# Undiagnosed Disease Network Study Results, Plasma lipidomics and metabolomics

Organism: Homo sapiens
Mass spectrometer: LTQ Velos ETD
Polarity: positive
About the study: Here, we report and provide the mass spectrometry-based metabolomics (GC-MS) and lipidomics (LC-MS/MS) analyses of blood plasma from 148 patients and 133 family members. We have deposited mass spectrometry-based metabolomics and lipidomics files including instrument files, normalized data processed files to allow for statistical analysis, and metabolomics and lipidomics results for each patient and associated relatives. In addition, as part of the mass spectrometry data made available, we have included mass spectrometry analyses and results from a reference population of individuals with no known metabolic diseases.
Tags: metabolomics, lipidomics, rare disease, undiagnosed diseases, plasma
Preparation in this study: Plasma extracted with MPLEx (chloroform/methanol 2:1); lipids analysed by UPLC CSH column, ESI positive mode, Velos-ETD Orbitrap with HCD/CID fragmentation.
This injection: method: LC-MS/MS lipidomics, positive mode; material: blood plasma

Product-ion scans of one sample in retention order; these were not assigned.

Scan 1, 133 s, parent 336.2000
50-100%	319.1883; 318.1919
10-50%	301.1988; 300.3753; 290.3076; 276.1327; 261.9994; 224.2320; 123.1537; 115.1017; 113.1169; 101.1330; 99.1213; 97.1240

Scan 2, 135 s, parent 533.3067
50-100%	516.2263; 515.3282
10-50%	524.8829; 501.2206; 498.2909; 497.2941; 489.3864; 475.2529; 473.3684; 457.3368; 434.9926; 413.2573; 403.3051; 402.6805

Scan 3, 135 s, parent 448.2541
50-100%	431.2218
10-50%	430.3402; 413.1965; 371.2712; 318.2068; 169.0551; 157.1035; 115.0610; 99.0657
0-10%	429.3885; 141.1340; 123.1435; 113.1246; 109.0851

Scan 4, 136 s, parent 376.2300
50-100%	359.1602
10-50%	358.1916; 348.2627; 341.1409; 195.0835; 194.0735; 157.0368; 99.0681
0-10%	331.1839; 313.1617; 299.1873; 169.1176; 111.0583; 97.0790

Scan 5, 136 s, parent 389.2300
50-100%	372.2238; 371.2567
10-50%	370.3947; 361.2376; 357.1266; 354.3369; 353.3303; 331.3124
0-10%	343.2074; 329.2609; 317.2560; 313.0042; 269.1703; 123.0349

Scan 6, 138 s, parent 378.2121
50-100%	361.2350
10-50%	360.2900; 343.2319; 333.3036; 315.2537; 157.1066; 141.1225; 123.1194; 115.1313; 113.0506; 111.1136; 99.0657; 97.1336
0-10%	346.2682

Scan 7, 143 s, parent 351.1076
50-100%	333.3864
10-50%	332.7143; 309.1823; 305.2917; 293.1800; 291.3333; 263.0794; 251.0300; 237.2692; 171.0391
0-10%	334.2064; 315.2487; 307.2639; 153.1050

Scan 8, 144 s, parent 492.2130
50-100%	475.2207; 474.2864; 464.3165; 299.1423
10-50%	477.2606; 473.2858; 460.1905; 457.2332; 448.3432; 439.3193; 432.2986; 419.1953; 311.1111; 301.1430

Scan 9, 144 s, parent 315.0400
50-100%	315.0369
10-50%	287.1389; 283.0108
0-10%	300.1107; 299.1026; 297.1235; 270.1127; 269.1286; 255.1127; 253.1335; 227.1180; 219.0393; 189.0291; 118.9868

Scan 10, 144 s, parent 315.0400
50-100%	297.0820; 287.1636
10-50%	283.0066
0-10%	269.1573

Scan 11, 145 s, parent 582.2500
50-100%	538.2673; 295.0549
10-50%	567.2383; 565.2543; 564.2584; 537.2902; 523.2734; 509.2372; 479.2767; 465.2047; 297.1137; 296.0641; 284.1060; 253.0998

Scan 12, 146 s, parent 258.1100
50-100%	258.1119; 104.1068
0-10%	184.0734

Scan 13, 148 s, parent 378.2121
50-100%	361.1642; 360.2087; 261.0021; 99.0394
10-50%	343.1938; 248.1871; 157.0793; 141.1288; 123.0945; 115.0914; 113.0738; 111.0726; 101.0866; 97.0708

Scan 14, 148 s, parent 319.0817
50-100%	302.1083
10-50%	301.1213; 283.2671; 157.0716
0-10%	277.2621; 273.3401; 261.1461; 259.2314; 193.0735; 191.1420; 99.0709

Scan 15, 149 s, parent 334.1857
50-100%	317.1168
10-50%	316.2013; 302.2238; 299.1907; 171.1647; 169.1596; 157.1218; 149.0873; 115.0729; 111.1444; 109.0945; 101.1326; 99.0504; 97.1067

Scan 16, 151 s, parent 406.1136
50-100%	389.1659; 388.2514; 387.3334; 114.0262
10-50%	371.2227; 347.2582; 345.2751; 343.2532; 329.1476; 317.2812; 293.2229; 291.1910; 157.1629; 139.0974

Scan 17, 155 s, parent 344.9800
50-100%	262.9814; 104.9921
10-50%	313.0211
0-10%	249.0499; 227.0680; 219.0392; 180.9785; 148.9972

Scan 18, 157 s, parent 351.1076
50-100%	291.1201; 237.1098; 186.9117; 123.0416
10-50%	293.1362; 291.1559; 263.1634; 263.1257; 249.1461; 209.0771; 193.0837; 186.9955; 179.0684; 104.9921

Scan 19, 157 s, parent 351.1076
50-100%	333.1201; 293.0807; 291.1612; 269.0135; 237.2144
10-50%	319.2033; 307.1412; 305.2915; 277.2137; 263.1544; 251.1801; 249.2045; 209.1369; 123.0927

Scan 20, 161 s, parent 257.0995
50-100%	239.1478
10-50%	240.0627; 225.1556; 211.1794; 175.0485; 159.1690
0-10%	238.1698; 221.1665; 213.0375; 199.1607; 197.2367; 193.1927; 183.0888; 169.1972

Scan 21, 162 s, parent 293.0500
50-100%	275.0911; 261.0027; 215.0274
10-50%	242.9364; 233.1343; 197.0150
0-10%	276.0708; 257.2013; 235.2463; 205.1341; 203.0383

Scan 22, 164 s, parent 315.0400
50-100%	297.1936; 287.1290
10-50%	283.0046; 255.0162; 227.1808
0-10%	298.1978; 279.2405; 269.2093; 233.1807; 187.1870

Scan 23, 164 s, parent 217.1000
50-100%	199.0713; 175.1086; 173.0669
10-50%	200.1809; 189.0060; 187.0872; 161.1236; 159.1397; 158.0600; 157.1058; 155.0918; 129.0794
0-10%	139.0295; 101.0896

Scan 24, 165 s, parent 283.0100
50-100%	265.1578; 177.1521
10-50%	247.2079; 239.2165; 237.2403; 225.1915; 223.1476; 221.1844; 209.1673; 195.1148; 133.0812; 123.0854; 89.0920
0-10%	169.1435

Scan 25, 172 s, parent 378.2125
50-100%	361.2693; 360.2391; 343.2011
10-50%	359.3993; 301.2161; 248.1433; 159.1510; 157.0841; 123.0281; 115.0806; 113.0583; 101.1224; 99.0224; 97.0819

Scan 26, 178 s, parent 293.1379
50-100%	275.1174
10-50%	221.0606; 203.0751
0-10%	149.0224

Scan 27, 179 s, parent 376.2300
50-100%	359.1926; 341.0968
10-50%	358.3147; 157.1250; 113.0600; 99.0336; 97.0572
0-10%	357.4235; 316.2529; 299.2083; 169.1516; 141.1078; 115.0298; 111.1275

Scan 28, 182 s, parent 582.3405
50-100%	564.3449
10-50%	532.2768; 482.2304; 412.1856; 184.0489
0-10%	565.3295; 550.2935; 297.1188; 296.1411

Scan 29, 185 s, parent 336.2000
50-100%	319.1937; 318.2403; 277.1820
10-50%	301.2590; 300.2830; 290.2986; 285.2473; 278.2597; 276.1909; 131.0943; 123.1103
0-10%	272.2894; 157.0779; 139.1255

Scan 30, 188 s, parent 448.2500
50-100%	431.2652
10-50%	430.4724; 413.3391; 371.2590; 318.2565; 169.0358; 157.1315; 123.0500; 115.0663; 113.0659; 109.1308; 99.0556
0-10%	397.3247; 141.1578

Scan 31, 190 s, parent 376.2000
50-100%	359.1762; 341.2573; 157.0633
10-50%	358.3418; 99.0276; 97.0892
0-10%	299.2492; 169.0644; 141.0566; 125.1011; 123.1522; 113.0765; 111.1509; 109.1480

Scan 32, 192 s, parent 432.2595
50-100%	416.2905; 415.3547
10-50%	398.2395; 373.2262
0-10%	397.3571; 387.2618; 377.1855; 375.3217; 345.2655; 321.0467; 303.0076; 137.1179; 123.1292; 113.0869

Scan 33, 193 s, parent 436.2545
50-100%	419.1536; 418.2319; 99.0088
10-50%	417.2899; 401.1549; 376.1680; 157.0518; 141.0009; 123.0237; 115.1006; 113.0167; 111.1425; 101.0490; 97.0081

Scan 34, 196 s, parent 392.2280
50-100%	375.1773
10-50%	374.2660; 357.1842; 329.2336; 280.2434; 157.1012; 115.0810; 113.0357; 99.0739; 97.1000
0-10%	341.1440; 332.1256; 141.1447; 111.0834

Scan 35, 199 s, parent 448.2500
50-100%	431.2082
10-50%	430.4007; 429.4145; 413.1311; 371.2423; 318.1772; 204.1559; 169.0426; 156.9945; 123.1088; 114.9915; 113.0202; 109.0807; 99.0345

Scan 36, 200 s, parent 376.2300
50-100%	359.1446
10-50%	358.2403; 341.0933; 209.0608; 157.0602; 98.9910; 97.0381
0-10%	299.1915; 169.1204; 124.9046; 123.0825; 115.0554; 113.0415; 111.0697

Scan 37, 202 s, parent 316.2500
50-100%	257.2049
10-50%	299.1263; 85.0604
0-10%	155.0760

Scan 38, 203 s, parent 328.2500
50-100%	269.1563
10-50%	311.1543; 85.0399
0-10%	310.2219; 167.1095

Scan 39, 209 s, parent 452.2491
50-100%	435.3606; 434.2649; 433.1906; 396.0712
10-50%	443.7840; 395.1358; 388.2240; 157.1344; 123.1365; 115.0793; 113.0505; 111.0525; 99.0469; 97.1023

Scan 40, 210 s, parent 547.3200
50-100%	530.4061; 529.2582
10-50%	512.2730; 487.3798; 418.3477; 417.2676
0-10%	515.5435; 511.3394; 503.2491; 489.4002; 459.3454; 449.2293; 447.4221; 357.3069

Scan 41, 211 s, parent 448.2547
50-100%	431.2382
10-50%	430.3503; 429.2487; 413.3787; 412.7493; 318.1917; 169.1060; 157.0282; 123.1381; 115.1343; 113.0923; 111.0960; 109.0444; 99.0335

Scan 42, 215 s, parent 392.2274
50-100%	375.1704
10-50%	374.2677; 373.3415; 357.2758; 157.1058; 149.0898; 115.0862; 113.0411; 111.0770; 99.0724
0-10%	341.0831; 332.2413; 329.3270; 127.0781

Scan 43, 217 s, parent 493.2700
50-100%	433.2200; 379.1731; 209.0789; 113.0592; 99.0434; 97.0646
10-50%	424.4193; 405.2178; 363.1760; 279.1645; 235.1310; 164.0088; 131.0705; 123.0801

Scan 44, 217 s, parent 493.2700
50-100%	475.3532
10-50%	476.2058; 474.4507; 461.4278; 457.4367; 447.4639; 435.4421; 433.3441; 405.3992; 379.2425; 363.2131
0-10%	449.2842; 393.2476; 335.2574

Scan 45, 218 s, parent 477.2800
50-100%	460.2672; 459.3047
10-50%	458.3314; 442.1796; 441.2394; 417.3835; 347.1829
0-10%	433.2464; 431.3902; 419.2530; 416.7289; 400.2974; 389.2270; 346.3037

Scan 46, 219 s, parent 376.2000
50-100%	359.1602; 157.0636
10-50%	358.2569; 344.1602; 341.0585; 99.0314; 97.0312
0-10%	343.2348; 298.9878; 169.0439; 123.0932; 115.0946; 113.0385; 111.1420

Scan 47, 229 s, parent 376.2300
50-100%	359.1843; 341.1569; 157.0174
10-50%	358.3554; 99.0466; 97.0539
0-10%	344.1310; 299.1829; 169.0730; 141.0303; 123.0504; 115.0700; 113.0766; 111.1294

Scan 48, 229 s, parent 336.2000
50-100%	318.2102
10-50%	300.1996; 276.1311; 233.7938; 222.1478; 157.0794; 138.0906; 124.0846; 123.0799; 106.9156; 97.0646

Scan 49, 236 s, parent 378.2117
50-100%	361.2033; 343.1556; 157.1597; 123.1543; 99.0625; 97.1251
10-50%	360.2730; 359.1625; 318.0598; 231.2212; 115.1279; 113.1337; 111.1406; 101.0827

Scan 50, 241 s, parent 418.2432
50-100%	401.4103
10-50%	402.3376; 391.4666; 384.2168; 383.3492; 373.3152; 363.2015; 359.2948; 301.1393; 275.1129; 245.1861
0-10%	377.4336; 331.2560; 127.1595

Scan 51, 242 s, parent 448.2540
50-100%	431.2156
10-50%	430.3954; 429.3374; 413.2835; 392.1156; 371.1981; 318.1042; 169.0592; 157.0923; 123.1182; 115.0376; 113.1125; 97.1236
0-10%	99.0187

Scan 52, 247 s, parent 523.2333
50-100%	505.3628; 465.1949
10-50%	506.2744; 504.4675; 463.1449; 435.3960; 423.2663; 393.2205; 337.2247; 237.1474
0-10%	409.3374; 351.3099; 335.2828; 307.2446

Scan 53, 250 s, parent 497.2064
50-100%	419.1870
10-50%	479.1832; 465.1398; 447.1329; 401.2027; 197.0357
0-10%	441.1250

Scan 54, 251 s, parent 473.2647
50-100%	456.3583; 455.2782
10-50%	454.3789; 438.2618; 437.3424; 427.2541; 415.2570; 413.0951; 385.2795; 343.2267; 123.1125
0-10%	399.2639; 283.1619; 255.0998

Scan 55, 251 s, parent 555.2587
50-100%	497.2374
10-50%	537.4103; 425.2716
0-10%	546.9358; 538.4624; 495.2350; 467.2534; 465.2597; 325.2257

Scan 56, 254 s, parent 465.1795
50-100%	433.1638; 409.1292; 387.1873
0-10%	331.1542

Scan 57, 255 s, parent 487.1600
50-100%	469.3730; 244.2223
10-50%	470.2873; 468.4160; 455.3258; 452.2518; 451.2012; 441.2898; 431.2687; 429.1026; 427.1443; 399.2383; 357.2430; 297.1096

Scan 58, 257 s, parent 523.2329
50-100%	465.2714
10-50%	505.5371; 463.2702
0-10%	504.8672; 477.3318; 435.3040; 393.3074; 377.0565; 339.1309

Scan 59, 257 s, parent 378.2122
50-100%	361.2481; 157.1308; 115.0449; 99.0322
10-50%	343.2094; 322.1057; 319.3292; 318.1890; 248.1742; 141.0344; 123.0940; 113.1081; 110.9987; 97.1002

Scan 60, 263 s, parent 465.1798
50-100%	433.1915; 409.2040; 387.2305
0-10%	331.1779
